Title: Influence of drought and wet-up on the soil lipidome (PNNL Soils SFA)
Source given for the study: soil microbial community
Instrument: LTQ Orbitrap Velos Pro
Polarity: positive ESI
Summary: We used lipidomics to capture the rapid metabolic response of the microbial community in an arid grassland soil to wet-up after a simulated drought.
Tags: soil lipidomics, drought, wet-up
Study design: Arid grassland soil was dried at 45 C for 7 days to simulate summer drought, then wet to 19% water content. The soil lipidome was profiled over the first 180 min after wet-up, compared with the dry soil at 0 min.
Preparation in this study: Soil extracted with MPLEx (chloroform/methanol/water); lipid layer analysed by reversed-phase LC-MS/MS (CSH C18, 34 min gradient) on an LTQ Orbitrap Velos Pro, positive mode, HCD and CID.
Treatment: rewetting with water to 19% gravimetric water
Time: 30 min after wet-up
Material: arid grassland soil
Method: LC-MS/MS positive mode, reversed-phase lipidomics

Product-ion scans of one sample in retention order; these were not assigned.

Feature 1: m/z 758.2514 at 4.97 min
515.0577 | 15 / 532.0851 | 5 / 533.0685 | 2 / 600.1471 | 100 / 628.1418 | 8 / 713.2308 | 15

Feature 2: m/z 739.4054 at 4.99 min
179.0333 | 16 / 223.0962 | 9 / 233.0805 | 8 / 235.0958 | 10 / 239.0898 | 7 / 251.0908 | 88 / 275.1275 | 15 / 287.1261 | 7 / 289.1423 | 12 / 291.1219 | 11 / 293.1368 | 11 / 327.1943 | 13 / 343.1901 | 12 / 345.2035 | 14 / 359.1838 | 10 / 361.1996 | 7 / 721.3998 | 9 / 739.4058 | 100

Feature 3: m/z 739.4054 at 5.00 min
581.2593 | 10 / 599.3121 | 22 / 637.4064 | 9 / 653.3920 | 7 / 655.4307 | 5 / 665.3754 | 6 / 670.5840 | 8 / 671.4037 | 52 / 679.4218 | 5 / 681.4165 | 8 / 683.4269 | 17 / 685.5050 | 4 / 695.4969 | 4 / 703.4529 | 22 / 707.4781 | 5 / 720.6279 | 24 / 721.4529 | 100 / 722.3782 | 7

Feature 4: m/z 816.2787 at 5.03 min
291.0112 | 24 / 303.0356 | 2 / 309.0396 | 100 / 321.0488 | 3 / 381.1101 | 7 / 399.1051 | 40 / 425.4410 | 2 / 426.9910 | 35 / 517.1306 | 6 / 545.1546 | 11 / 561.2732 | 3 / 562.5717 | 25 / 563.1929 | 95 / 653.0838 | 6 / 680.5575 | 6 / 681.2376 | 13 / 780.4094 | 2 / 798.4136 | 16

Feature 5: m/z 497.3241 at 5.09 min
97.0643 | 17 / 111.0801 | 20 / 121.1007 | 12 / 129.0543 | 16 / 133.1009 | 13 / 147.0801 | 100 / 149.0957 | 23 / 153.0907 | 32 / 161.0594 | 27 / 171.1012 | 40 / 209.0804 | 13 / 287.1272 | 22 / 305.1378 | 22 / 395.2563 | 23 / 423.2518 | 16 / 461.3054 | 29 / 479.3152 | 74 / 497.3293 | 54

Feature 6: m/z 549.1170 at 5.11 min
400.0934 | 1 / 521.1221 | 2 / 521.2544 | 6 / 549.1174 | 100

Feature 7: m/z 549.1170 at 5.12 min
435.1384 | 5 / 446.2738 | 4 / 461.3138 | 6 / 463.2672 | 5 / 465.3172 | 4 / 479.3366 | 7 / 480.3931 | 5 / 481.3657 | 20 / 489.3480 | 5 / 493.2518 | 6 / 495.3243 | 5 / 503.4067 | 6 / 512.3613 | 4 / 513.3098 | 18 / 521.2847 | 10 / 530.2965 | 33 / 531.3183 | 100 / 532.3395 | 7

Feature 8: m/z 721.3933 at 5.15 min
495.4496 | 4 / 569.3214 | 10 / 571.3235 | 4 / 581.3085 | 92 / 585.3909 | 4 / 619.3325 | 12 / 635.4249 | 4 / 637.3712 | 22 / 652.4930 | 6 / 653.3588 | 100 / 663.4830 | 4 / 664.6611 | 4 / 665.3693 | 59 / 677.5180 | 5 / 685.3968 | 11 / 702.5642 | 12 / 703.3975 | 80 / 704.4025 | 5

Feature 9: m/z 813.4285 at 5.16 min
290.0784 | 4 / 390.2766 | 3 / 400.1157 | 5 / 440.2005 | 7 / 551.3249 | 20 / 552.3224 | 4 / 569.4175 | 7 / 616.4205 | 4 / 646.3857 | 32 / 662.3719 | 9 / 681.4262 | 7 / 702.4021 | 6 / 753.5421 | 4 / 767.4308 | 6 / 769.5061 | 22 / 777.4333 | 6 / 795.4697 | 100 / 796.4643 | 3

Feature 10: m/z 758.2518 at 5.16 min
515.0577 | 16 / 532.0846 | 6 / 533.0671 | 2 / 600.1472 | 100 / 628.1422 | 8 / 713.2307 | 14

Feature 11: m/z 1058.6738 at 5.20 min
592.4885 | 4 / 625.4385 | 4 / 643.4792 | 33 / 647.5295 | 2 / 657.4493 | 5 / 661.4425 | 100 / 662.5096 | 2 / 675.5157 | 14 / 679.4571 | 3 / 858.5811 | 1 / 875.6144 | 4 / 893.6829 | 4 / 911.6544 | 2 / 1022.8439 | 3 / 1026.5581 | 2 / 1030.7590 | 1 / 1040.7010 | 43 / 1041.5889 | 5

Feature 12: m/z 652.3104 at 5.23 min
291.0690 | 3 / 309.0583 | 41 / 378.9639 | 27 / 407.0527 | 8 / 449.1648 | 46 / 467.0970 | 57 / 477.1848 | 40 / 494.5939 | 10 / 495.2126 | 51 / 536.5659 | 7 / 537.2349 | 30 / 547.3708 | 4 / 563.6180 | 4 / 565.1417 | 100 / 584.2867 | 3 / 633.4376 | 4 / 634.4126 | 20 / 635.3044 | 7

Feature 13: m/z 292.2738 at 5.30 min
118.0950 | 3 / 119.0978 | 1 / 122.0803 | 17 / 123.0641 | 7 / 242.2523 | 11 / 243.1835 | 100 / 244.1476 | 9 / 247.2810 | 3 / 255.2421 | 2 / 273.1796 | 34 / 274.1945 | 3

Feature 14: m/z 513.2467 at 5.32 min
147.0182 | 6 / 153.0223 | 6 / 171.0316 | 5 / 299.1629 | 4 / 313.1404 | 2 / 317.1399 | 6 / 331.1016 | 4 / 335.1467 | 44 / 349.1172 | 36 / 414.3286 | 3 / 429.2479 | 3 / 442.2701 | 4 / 445.2128 | 6 / 459.3318 | 2 / 477.2480 | 17 / 485.4152 | 3 / 494.4134 | 4 / 495.2539 | 100

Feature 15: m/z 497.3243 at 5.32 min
109.1007 | 100 / 121.1007 | 11 / 133.1008 | 13 / 135.1165 | 27 / 147.0801 | 47 / 163.0749 | 16 / 233.0806 | 15 / 287.1269 | 11 / 289.1422 | 11 / 339.1935 | 13 / 343.1887 | 18 / 395.2562 | 28 / 411.2513 | 17 / 413.2672 | 39 / 423.2528 | 15 / 461.3052 | 52 / 479.3156 | 95 / 497.3302 | 96

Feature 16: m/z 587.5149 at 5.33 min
242.2221 | 7 / 272.2259 | 12 / 290.2254 | 15 / 297.2593 | 6 / 298.2523 | 36 / 299.2341 | 7 / 316.2563 | 11 / 342.2650 | 9 / 419.3405 | 23 / 519.3219 | 13 / 527.2881 | 11 / 529.3312 | 9 / 531.2939 | 6 / 543.4365 | 8 / 551.3873 | 14 / 568.4734 | 13 / 569.3876 | 100 / 570.3865 | 14

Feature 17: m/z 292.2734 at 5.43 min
86.1157 | 2 / 118.0243 | 3 / 122.0574 | 18 / 123.0397 | 8 / 242.1907 | 10 / 243.2083 | 100 / 244.2021 | 17 / 247.2614 | 2 / 255.2446 | 2 / 273.2178 | 32 / 274.2526 | 5

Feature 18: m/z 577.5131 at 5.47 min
288.2227 | 13 / 289.2723 | 3 / 290.2440 | 100 / 291.0600 | 1 / 478.3231 | 2 / 491.2329 | 1 / 493.2476 | 1 / 509.2838 | 3 / 517.2993 | 1 / 521.2457 | 4 / 532.3544 | 1 / 541.3124 | 5 / 542.3029 | 7 / 545.3677 | 1 / 549.3458 | 6 / 558.6609 | 2 / 559.3599 | 22 / 560.2631 | 10

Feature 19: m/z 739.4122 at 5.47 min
223.0735 | 5 / 363.2747 | 5 / 394.2682 | 8 / 465.3246 | 11 / 493.3181 | 36 / 547.3637 | 14 / 592.3978 | 30 / 595.4926 | 6 / 599.3960 | 5 / 620.4547 | 6 / 640.4258 | 69 / 671.4454 | 12 / 683.5059 | 5 / 694.5088 | 43 / 703.5431 | 6 / 711.4553 | 100 / 720.6190 | 10 / 721.4763 | 59

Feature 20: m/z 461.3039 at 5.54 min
335.2385 | 6 / 339.2317 | 7 / 351.1951 | 20 / 353.2351 | 6 / 359.2343 | 8 / 365.2309 | 12 / 377.2195 | 23 / 379.2492 | 6 / 391.2498 | 7 / 393.1785 | 12 / 403.2990 | 5 / 405.2775 | 27 / 415.2718 | 5 / 419.2755 | 14 / 425.3015 | 14 / 433.3446 | 12 / 442.5369 | 6 / 443.2899 | 100

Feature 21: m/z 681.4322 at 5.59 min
308.2133 | 4 / 322.2055 | 3 / 393.2582 | 4 / 421.2678 | 31 / 487.4368 | 2 / 534.3480 | 100 / 535.1470 | 3 / 568.3889 | 5 / 613.3528 | 3 / 621.3676 | 2 / 623.3477 | 2 / 625.3097 | 3 / 636.4404 | 2 / 645.3985 | 4 / 653.4179 | 79 / 662.7087 | 4 / 663.4299 | 26 / 664.4588 | 2

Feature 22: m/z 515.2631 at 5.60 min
111.0799 | 2 / 118.0859 | 1 / 123.0801 | 2 / 135.1161 | 2 / 147.0800 | 21 / 153.0906 | 2 / 163.0748 | 14 / 240.2316 | 2 / 258.2420 | 100 / 269.1376 | 2 / 277.1425 | 2 / 287.1286 | 2 / 409.2361 | 1 / 427.2457 | 1 / 454.1045 | 1 / 479.2713 | 2 / 497.2829 | 4 / 497.3378 | 1

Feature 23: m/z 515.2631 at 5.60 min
258.2263 | 79 / 335.2035 | 7 / 351.1816 | 9 / 353.2040 | 16 / 413.2495 | 4 / 427.3087 | 4 / 429.2421 | 5 / 445.2939 | 4 / 447.2814 | 9 / 455.2947 | 3 / 459.2803 | 3 / 461.2821 | 4 / 469.2267 | 4 / 471.3374 | 3 / 479.3457 | 20 / 496.7235 | 7 / 497.3507 | 100 / 498.3593 | 3

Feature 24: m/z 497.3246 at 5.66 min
109.1008 | 97 / 123.1164 | 31 / 135.1166 | 44 / 147.0801 | 58 / 239.0913 | 20 / 287.1275 | 24 / 327.1951 | 20 / 343.1903 | 36 / 355.1898 | 38 / 377.2444 | 28 / 393.2409 | 19 / 395.2568 | 38 / 411.2512 | 28 / 413.2673 | 22 / 423.2534 | 20 / 461.3046 | 100 / 479.3158 | 83 / 497.3284 | 74

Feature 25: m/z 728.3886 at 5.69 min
340.2586 | 29 / 346.1108 | 53 / 383.2237 | 19 / 389.0904 | 21 / 411.3215 | 28 / 439.2877 | 100 / 459.1599 | 27 / 465.3124 | 36 / 488.2390 | 38 / 536.3180 | 57 / 558.2642 | 60 / 601.2583 | 41 / 615.2518 | 20 / 629.3195 | 74 / 657.3219 | 97 / 683.4232 | 32 / 700.3846 | 66 / 710.3997 | 95

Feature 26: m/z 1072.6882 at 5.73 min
592.4356 | 5 / 625.4570 | 3 / 643.3962 | 32 / 661.4014 | 100 / 662.0531 | 3 / 675.5526 | 1 / 679.5255 | 1 / 808.7520 | 1 / 889.6489 | 1 / 907.7427 | 4 / 1014.6495 | 2 / 1028.7302 | 2 / 1036.6138 | 1 / 1054.6807 | 29 / 1055.6616 | 3

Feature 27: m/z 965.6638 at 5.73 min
298.2118 | 100 / 299.2150 | 72 / 327.2014 | 49 / 369.2484 | 61 / 370.2519 | 58 / 412.2969 | 74 / 413.2974 | 43 / 440.2856 | 61 / 441.2889 | 73 / 483.3352 | 66 / 509.3511 | 48 / 525.3799 | 44 / 554.3728 | 77 / 555.3747 | 49 / 625.4103 | 43 / 667.4576 | 44 / 668.4584 | 45 / 739.4952 | 55

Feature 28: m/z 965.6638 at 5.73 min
667.5707 | 13 / 738.6342 | 16 / 739.6347 | 17 / 780.6642 | 19 / 781.6435 | 20 / 822.6880 | 11 / 823.6904 | 17 / 850.8568 | 16 / 851.6992 | 67 / 852.6614 | 100 / 893.7119 | 16 / 894.6979 | 27 / 919.6965 | 13 / 920.7194 | 28 / 936.7616 | 16 / 937.7464 | 36 / 946.9351 | 32 / 947.7546 | 67

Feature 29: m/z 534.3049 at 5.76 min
162.9828 | 11 / 171.0078 | 8 / 189.0198 | 17 / 207.0741 | 16 / 229.0500 | 9 / 247.1207 | 6 / 290.2157 | 26 / 369.1526 | 33 / 421.2642 | 31 / 464.2666 | 4 / 466.3701 | 5 / 478.3207 | 5 / 498.3757 | 7 / 499.3214 | 11 / 506.4155 | 13 / 515.3445 | 14 / 516.3400 | 100 / 517.2635 | 91

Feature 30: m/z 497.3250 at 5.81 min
109.1008 | 43 / 123.1165 | 27 / 135.1166 | 33 / 147.0801 | 36 / 239.0910 | 40 / 289.1427 | 17 / 327.1948 | 18 / 341.1743 | 18 / 343.1898 | 33 / 355.1899 | 34 / 377.2456 | 20 / 395.2569 | 38 / 405.2419 | 18 / 411.2517 | 20 / 423.2522 | 30 / 461.3046 | 65 / 479.3154 | 100 / 497.3286 | 83
